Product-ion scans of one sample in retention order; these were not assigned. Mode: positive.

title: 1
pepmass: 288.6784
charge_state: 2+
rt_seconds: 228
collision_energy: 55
x: [110.0714, 70.0658, 116.0706, 86.0968, 178.1336, 223.1551, 95.0606, 111.0750, 251.1504]
ab: [999, 995, 348, 201, 195, 119, 52, 46, 42]

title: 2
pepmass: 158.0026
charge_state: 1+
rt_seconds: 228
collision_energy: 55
x: [97.0079, 125.0025, 78.9975, 106.9921, 55.9352, 72.9377, 120.0234]
ab: [999, 482, 225, 178, 132, 55, 44]

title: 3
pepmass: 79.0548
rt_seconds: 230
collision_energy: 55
x: [79.0548, 53.0394, 63.9985, 77.0391, 51.0238, 61.0114, 55.0187]
ab: [999, 355, 126, 50, 41, 36, 16]

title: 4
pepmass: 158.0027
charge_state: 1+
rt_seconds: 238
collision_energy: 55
x: [97.0079, 125.0025, 78.9976, 106.9921, 55.9352, 72.9378, 95.0494]
ab: [999, 445, 257, 176, 122, 58, 41]

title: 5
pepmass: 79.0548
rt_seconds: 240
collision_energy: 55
x: [79.0548, 53.0394, 63.9985, 77.0392, 51.0238, 61.0114, 55.0187]
ab: [999, 314, 131, 48, 37, 34, 17]

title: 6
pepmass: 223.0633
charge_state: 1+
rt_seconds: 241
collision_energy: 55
x: [209.0112, 91.0581, 73.0473, 93.0705, 169.0341, 210.0108, 207.0318, 79.0549]
ab: [999, 520, 271, 247, 164, 139, 132, 54]

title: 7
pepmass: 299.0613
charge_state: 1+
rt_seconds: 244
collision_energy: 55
x: [91.0578, 268.9969, 267.9987, 285.0279, 284.0298, 266.9975, 283.0304, 73.0475, 299.0611, 226.0440, 225.0425, 227.0397, 227.0198, 70.9189, 138.0139, 221.1312, 75.0441, 92.0565, 61.0114, 93.0549, 55.0837]
ab: [999, 673, 595, 499, 423, 399, 394, 274, 257, 119, 105, 65, 63, 60, 58, 57, 55, 53, 50, 49, 46]

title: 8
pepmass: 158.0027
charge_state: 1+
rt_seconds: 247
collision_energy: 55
x: [97.0079, 125.0025, 78.9976, 106.9922, 55.9352, 72.9378, 120.0237]
ab: [999, 432, 217, 191, 110, 53, 43]

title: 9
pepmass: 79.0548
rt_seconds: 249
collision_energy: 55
x: [79.0548, 53.0394, 63.9985, 77.0392, 51.0238, 61.0114, 55.0187]
ab: [999, 318, 116, 49, 41, 37, 17]

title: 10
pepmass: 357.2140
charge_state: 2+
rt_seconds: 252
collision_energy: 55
x: [81.0704, 99.0443, 84.0812, 159.0649, 123.1168, 115.0391, 145.0493, 102.0915, 202.1070, 216.1230, 114.5653, 91.0577, 143.0938, 58.0659, 95.0860, 55.0187, 73.0473, 87.0444, 67.0550, 70.0658, 101.0237, 93.0544]
ab: [999, 994, 780, 770, 612, 576, 575, 572, 563, 538, 445, 425, 366, 363, 159, 148, 130, 109, 100, 98, 97, 95]

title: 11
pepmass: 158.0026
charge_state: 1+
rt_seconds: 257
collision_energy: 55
x: [97.0079, 125.0025, 78.9976, 106.9921, 55.9352]
ab: [999, 416, 231, 181, 110]

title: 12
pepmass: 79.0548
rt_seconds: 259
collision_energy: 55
x: [79.0548, 53.0394, 63.9985, 77.0392, 51.0238, 61.0114, 50.0160, 55.0187]
ab: [999, 320, 130, 50, 37, 37, 13, 13]

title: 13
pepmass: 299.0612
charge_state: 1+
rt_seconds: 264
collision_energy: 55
x: [91.0577, 268.9965, 267.9979, 285.0277, 73.0474, 284.0305, 266.9977, 283.0307, 299.0611, 226.0431, 225.0416, 93.0548, 92.0616, 75.0443, 207.1842, 217.9563, 93.0616]
ab: [999, 514, 511, 438, 406, 394, 321, 281, 211, 170, 94, 86, 50, 49, 45, 40, 40]

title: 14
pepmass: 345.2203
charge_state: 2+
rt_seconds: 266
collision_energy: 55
x: [70.0658, 110.0715, 178.1336, 223.1553, 86.0969, 251.1495]
ab: [999, 624, 136, 108, 89, 42]

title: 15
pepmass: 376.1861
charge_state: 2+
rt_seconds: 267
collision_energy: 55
x: [70.0658, 120.0809, 136.0755, 169.1333, 72.0815, 84.0449]
ab: [999, 257, 94, 47, 47, 46]

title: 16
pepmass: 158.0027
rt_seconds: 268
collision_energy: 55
x: [97.0080, 125.0025, 78.9976, 106.9921, 55.9353, 120.0236]
ab: [999, 437, 218, 178, 109, 44]

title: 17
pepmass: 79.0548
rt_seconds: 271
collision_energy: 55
x: [79.0548, 53.0394, 63.9985, 51.0238, 77.0392, 61.0114, 55.0187]
ab: [999, 333, 113, 46, 43, 34, 16]

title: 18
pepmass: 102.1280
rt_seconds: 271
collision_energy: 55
x: [97.0080, 102.1280, 73.0654, 78.9976, 74.0971, 74.0607, 59.0499, 60.9872, 74.0688, 60.0816, 55.0551, 58.0659, 69.0342, 57.0707, 61.0292]
ab: [999, 824, 606, 195, 179, 153, 143, 104, 88, 84, 78, 76, 67, 61, 51]

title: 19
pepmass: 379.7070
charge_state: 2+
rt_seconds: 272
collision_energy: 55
x: [70.0658, 72.0814, 84.0449, 217.1331, 120.0809, 55.0550, 118.0863]
ab: [999, 571, 82, 76, 68, 65, 46]

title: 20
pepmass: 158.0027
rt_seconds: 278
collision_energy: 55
x: [97.0080, 125.0025, 78.9976, 106.9921, 55.9352, 72.9378, 95.0495]
ab: [999, 463, 244, 177, 106, 54, 41]

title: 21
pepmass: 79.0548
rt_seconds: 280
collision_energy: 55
x: [79.0548, 53.0394, 63.9985, 77.0392, 51.0238, 61.0115, 55.0187]
ab: [999, 328, 113, 44, 41, 34, 17]

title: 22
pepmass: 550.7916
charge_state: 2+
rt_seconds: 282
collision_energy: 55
x: [136.0755, 155.0812, 183.1489, 127.0865, 217.1330, 120.0806, 230.1130, 213.0867, 133.0606, 91.0545, 240.1708, 235.1438, 86.0969, 245.1281, 119.0491, 137.0795, 138.1276, 156.0844, 252.1340, 184.1523]
ab: [999, 930, 440, 389, 257, 210, 201, 167, 154, 100, 95, 92, 81, 77, 77, 66, 59, 56, 51, 49]

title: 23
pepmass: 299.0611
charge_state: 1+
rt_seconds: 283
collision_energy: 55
x: [91.0578, 268.9959, 73.0474, 267.9984, 285.0268, 266.9978, 284.0302, 283.0305, 225.0431, 299.0609, 227.0401, 92.0569, 226.0422, 93.0545, 225.0232]
ab: [999, 521, 455, 442, 358, 335, 317, 252, 207, 195, 82, 75, 73, 66, 45]

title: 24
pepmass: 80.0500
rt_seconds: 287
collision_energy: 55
x: [80.0500, 53.0394, 63.9985, 51.0238, 77.0392, 65.0392, 53.0031, 54.0428, 61.0114, 66.0471]
ab: [999, 163, 33, 13, 11, 10, 10, 9, 7, 7]

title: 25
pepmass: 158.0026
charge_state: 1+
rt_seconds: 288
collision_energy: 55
x: [97.0079, 125.0024, 78.9976, 106.9921, 55.9352, 95.0495]
ab: [999, 458, 225, 169, 99, 41]

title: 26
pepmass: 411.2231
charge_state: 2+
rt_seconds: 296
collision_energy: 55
x: [70.0658, 84.0449, 169.1332, 72.0814, 127.0865, 102.0554]
ab: [999, 316, 166, 76, 75, 50]

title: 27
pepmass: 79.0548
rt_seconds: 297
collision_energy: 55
x: [79.0548, 53.0394, 63.9985, 77.0391, 51.0238, 61.0114, 55.0187]
ab: [999, 337, 120, 50, 41, 36, 17]

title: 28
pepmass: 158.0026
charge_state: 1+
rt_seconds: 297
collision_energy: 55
x: [97.0079, 125.0025, 78.9976, 106.9920, 55.9352, 95.0495]
ab: [999, 429, 192, 168, 86, 46]

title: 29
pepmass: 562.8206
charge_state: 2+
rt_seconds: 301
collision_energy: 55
x: [120.0808, 217.1331, 84.0449, 98.0604, 245.1281, 126.0550, 86.0969, 342.1804, 195.1124, 199.1074, 171.1487, 118.0862, 167.1176, 183.1127, 101.0712, 427.2692, 233.1637, 455.2642, 218.1370, 181.0974, 227.1022, 121.0841]
ab: [999, 517, 447, 306, 269, 228, 216, 179, 163, 146, 123, 106, 100, 99, 88, 66, 65, 65, 61, 60, 60, 58]

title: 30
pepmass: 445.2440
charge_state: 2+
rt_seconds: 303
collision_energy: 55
x: [70.0658, 136.0755, 72.0814, 127.0865, 155.0812, 217.1331, 229.1543, 120.0807]
ab: [999, 346, 211, 90, 89, 68, 57, 46]

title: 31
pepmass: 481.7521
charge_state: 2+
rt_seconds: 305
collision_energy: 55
x: [120.0808, 70.0658, 72.0814, 199.1072, 217.1331, 103.0543, 227.1017, 121.0843]
ab: [999, 778, 351, 114, 101, 95, 85, 67]

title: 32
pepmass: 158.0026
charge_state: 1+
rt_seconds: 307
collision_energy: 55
x: [97.0079, 125.0025, 78.9976, 106.9921, 55.9352, 95.0494, 120.0237]
ab: [999, 427, 191, 142, 82, 42, 40]

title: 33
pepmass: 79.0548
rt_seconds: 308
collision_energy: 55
x: [79.0548, 53.0394, 63.9985, 77.0392, 61.0114, 51.0238, 55.0188]
ab: [999, 365, 134, 50, 41, 37, 15]

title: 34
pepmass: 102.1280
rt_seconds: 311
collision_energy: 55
x: [97.0080, 102.1280, 73.0654, 78.9976, 74.0970, 74.0607, 59.0500, 60.9873, 60.0816, 74.0688, 58.0660, 55.0551, 69.0342, 57.0707, 61.0292]
ab: [999, 972, 578, 226, 201, 166, 145, 101, 99, 96, 89, 78, 71, 64, 56]

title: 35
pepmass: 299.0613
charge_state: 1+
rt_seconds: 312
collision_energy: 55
x: [91.0577, 268.9967, 267.9992, 284.0303, 285.0295, 283.0302, 73.0474, 266.9985, 92.0569, 69.0342, 107.0857, 225.0442, 299.0634, 226.0420, 180.9248, 70.0196]
ab: [999, 668, 424, 417, 390, 389, 325, 287, 111, 106, 95, 77, 72, 63, 53, 44]

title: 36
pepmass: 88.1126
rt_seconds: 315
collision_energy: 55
x: [61.0292, 88.1125]
ab: [999, 101]

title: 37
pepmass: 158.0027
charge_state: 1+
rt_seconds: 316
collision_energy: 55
x: [97.0079, 125.0025, 78.9976, 106.9921, 55.9352, 95.0494, 120.0236]
ab: [999, 460, 191, 162, 72, 50, 42]

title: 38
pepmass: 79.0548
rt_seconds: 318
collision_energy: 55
x: [79.0548, 53.0394, 63.9985, 77.0392, 51.0238, 61.0115, 55.0187]
ab: [999, 321, 113, 42, 41, 36, 15]

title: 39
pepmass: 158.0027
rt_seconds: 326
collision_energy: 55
x: [97.0079, 125.0025, 78.9976, 106.9921, 55.9352, 95.0495, 53.0394]
ab: [999, 455, 185, 159, 86, 62, 42]

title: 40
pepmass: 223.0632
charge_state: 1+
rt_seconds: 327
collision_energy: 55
x: [209.0113, 91.0583, 93.0702, 73.0473, 169.0347, 79.0549, 210.0109, 214.9851, 121.0644, 112.0616, 58.0658, 207.0313, 119.0492, 191.0004, 149.0233]
ab: [999, 647, 502, 350, 184, 150, 141, 77, 71, 53, 49, 48, 47, 45, 44]

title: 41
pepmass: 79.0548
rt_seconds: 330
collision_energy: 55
x: [79.0548, 53.0394, 63.9985, 77.0392, 51.0238, 61.0115, 55.0187]
ab: [999, 341, 137, 41, 39, 35, 19]

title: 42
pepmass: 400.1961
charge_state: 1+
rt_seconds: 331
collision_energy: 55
x: [179.0851, 180.0883, 178.0775, 181.0919, 70.0658, 73.0758, 72.0725, 60.0564, 71.0691]
ab: [999, 439, 388, 213, 188, 180, 85, 83, 60]

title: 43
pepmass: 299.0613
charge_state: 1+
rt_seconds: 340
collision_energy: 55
x: [91.0578, 268.9962, 267.9992, 266.9985, 285.0271, 73.0474, 283.0310, 284.0305, 299.0612, 225.0426, 227.0404, 223.0273, 224.0310, 93.0549, 61.0115, 81.0005]
ab: [999, 628, 586, 488, 443, 437, 409, 379, 208, 95, 81, 78, 57, 54, 52, 48]

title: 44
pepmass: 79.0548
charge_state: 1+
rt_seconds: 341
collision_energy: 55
x: [79.0548, 53.0394, 63.9985, 77.0391, 61.0114, 51.0238, 55.0187]
ab: [999, 336, 141, 56, 41, 40, 14]

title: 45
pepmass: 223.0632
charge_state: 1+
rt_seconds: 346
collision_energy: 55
x: [209.0110, 91.0583, 93.0703, 73.0474, 207.0315, 79.0549, 210.0125, 169.0343, 171.0133, 121.0645, 58.0659, 119.0481]
ab: [999, 518, 498, 322, 169, 156, 133, 69, 63, 61, 57, 40]

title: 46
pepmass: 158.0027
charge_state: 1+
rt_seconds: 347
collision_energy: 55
x: [97.0079, 125.0025, 78.9976, 106.9921, 55.9352, 95.0495, 53.0395]
ab: [999, 471, 195, 153, 71, 56, 53]

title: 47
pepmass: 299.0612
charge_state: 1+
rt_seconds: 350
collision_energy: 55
x: [91.0577, 266.9973, 267.9990, 268.9969, 285.0287, 73.0474, 283.0288, 284.0304, 299.0611, 225.0422, 226.0439, 93.0543, 223.0262, 92.0573, 219.9205, 74.0467, 78.9378]
ab: [999, 534, 513, 508, 393, 378, 355, 282, 269, 92, 91, 87, 66, 61, 53, 52, 43]

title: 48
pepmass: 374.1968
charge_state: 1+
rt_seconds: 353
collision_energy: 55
x: [179.0852, 178.0774, 88.0946, 180.0886, 89.0980]
ab: [999, 374, 354, 173, 77]

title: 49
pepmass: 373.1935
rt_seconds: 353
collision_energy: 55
x: [179.0853, 178.0775, 88.0947, 180.0886, 87.0913, 91.0578]
ab: [999, 364, 300, 119, 50, 40]

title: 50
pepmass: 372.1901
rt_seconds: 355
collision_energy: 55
x: [179.0851, 180.0883, 178.0774, 181.0919, 84.0813, 86.0879, 88.0946, 91.0577, 85.0845, 87.0912, 73.0474]
ab: [999, 407, 347, 196, 148, 141, 120, 92, 80, 60, 51]

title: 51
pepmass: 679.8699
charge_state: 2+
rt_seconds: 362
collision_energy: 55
x: [179.0852, 226.1181, 115.0867, 178.0773, 230.1131, 198.1232, 133.0606, 213.0864, 180.0884, 197.1281, 101.0712, 339.2020, 129.0657, 102.0552, 215.1382, 262.1587, 227.1216, 138.1276, 226.1547, 181.1329, 196.1444]
ab: [999, 586, 559, 270, 250, 186, 150, 148, 108, 105, 96, 85, 76, 63, 51, 51, 48, 46, 46, 44, 43]

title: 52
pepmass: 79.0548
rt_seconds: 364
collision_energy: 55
x: [79.0548, 53.0394, 63.9985, 77.0392, 51.0238, 61.0114]
ab: [999, 329, 128, 44, 43, 38]

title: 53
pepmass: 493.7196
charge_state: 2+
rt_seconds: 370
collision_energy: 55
x: [179.0852, 178.0774, 70.0658, 180.0885, 84.0812, 196.0602, 167.0812, 84.0448, 129.1021, 217.1335, 178.0501, 120.0807, 102.0551]
ab: [999, 616, 500, 135, 78, 74, 56, 55, 49, 48, 44, 43, 42]

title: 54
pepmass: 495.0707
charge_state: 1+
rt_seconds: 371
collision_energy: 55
x: [179.0853, 178.0775, 74.0243, 180.0886, 70.0658]
ab: [999, 521, 136, 112, 55]

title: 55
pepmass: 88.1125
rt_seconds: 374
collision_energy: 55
x: [61.0292, 88.1125]
ab: [999, 122]

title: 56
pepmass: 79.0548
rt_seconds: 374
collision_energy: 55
x: [79.0548, 53.0394, 63.9985, 77.0392, 51.0238, 61.0114, 55.0187, 50.0159]
ab: [999, 343, 121, 43, 43, 42, 16, 14]

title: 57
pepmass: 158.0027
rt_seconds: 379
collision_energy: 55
x: [97.0079, 125.0025, 78.9976, 106.9921, 95.0494, 55.9352, 53.0394, 120.0235]
ab: [999, 427, 162, 131, 73, 62, 52, 51]

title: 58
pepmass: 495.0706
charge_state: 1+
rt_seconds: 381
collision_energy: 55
x: [179.0852, 178.0774, 74.0243, 180.0886]
ab: [999, 488, 132, 87]

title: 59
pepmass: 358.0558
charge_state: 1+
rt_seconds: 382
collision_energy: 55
x: [165.0697, 209.0415, 178.0774, 208.0337, 166.0727, 240.0058, 102.0012, 210.0462, 241.0129]
ab: [999, 331, 198, 167, 99, 82, 49, 44, 41]

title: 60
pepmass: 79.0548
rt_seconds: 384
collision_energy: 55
x: [79.0548, 53.0394, 63.9985, 77.0392, 61.0115, 51.0238, 50.0160]
ab: [999, 351, 136, 52, 40, 34, 14]

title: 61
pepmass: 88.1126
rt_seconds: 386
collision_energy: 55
x: [61.0292, 88.1125]
ab: [999, 123]

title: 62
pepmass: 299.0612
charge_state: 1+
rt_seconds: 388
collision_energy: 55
x: [91.0578, 268.9962, 285.0283, 267.9989, 284.0310, 73.0474, 283.0285, 266.9971, 299.0616, 225.0430, 227.0412, 227.0210, 226.0423, 105.0334, 169.1525, 152.0599, 203.9438]
ab: [999, 604, 495, 457, 389, 384, 375, 370, 235, 109, 65, 65, 63, 63, 53, 47, 43]

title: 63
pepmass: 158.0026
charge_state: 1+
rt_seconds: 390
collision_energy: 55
x: [97.0079, 125.0025, 78.9976, 106.9921, 95.0495, 55.9352, 53.0394, 120.0235, 57.0706, 72.0451]
ab: [999, 446, 178, 149, 88, 65, 62, 55, 47, 41]

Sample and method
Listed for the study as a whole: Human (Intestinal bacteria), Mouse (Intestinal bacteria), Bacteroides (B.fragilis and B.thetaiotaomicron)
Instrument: Thermo Q-Exactive HF
Treatment: 13C-labelled inulin tracer
Material: microbial cells
Time: 24 h
Method: Fmoc-derivatization-LC-HRMS
This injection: sample source: mouse feces
Dataset: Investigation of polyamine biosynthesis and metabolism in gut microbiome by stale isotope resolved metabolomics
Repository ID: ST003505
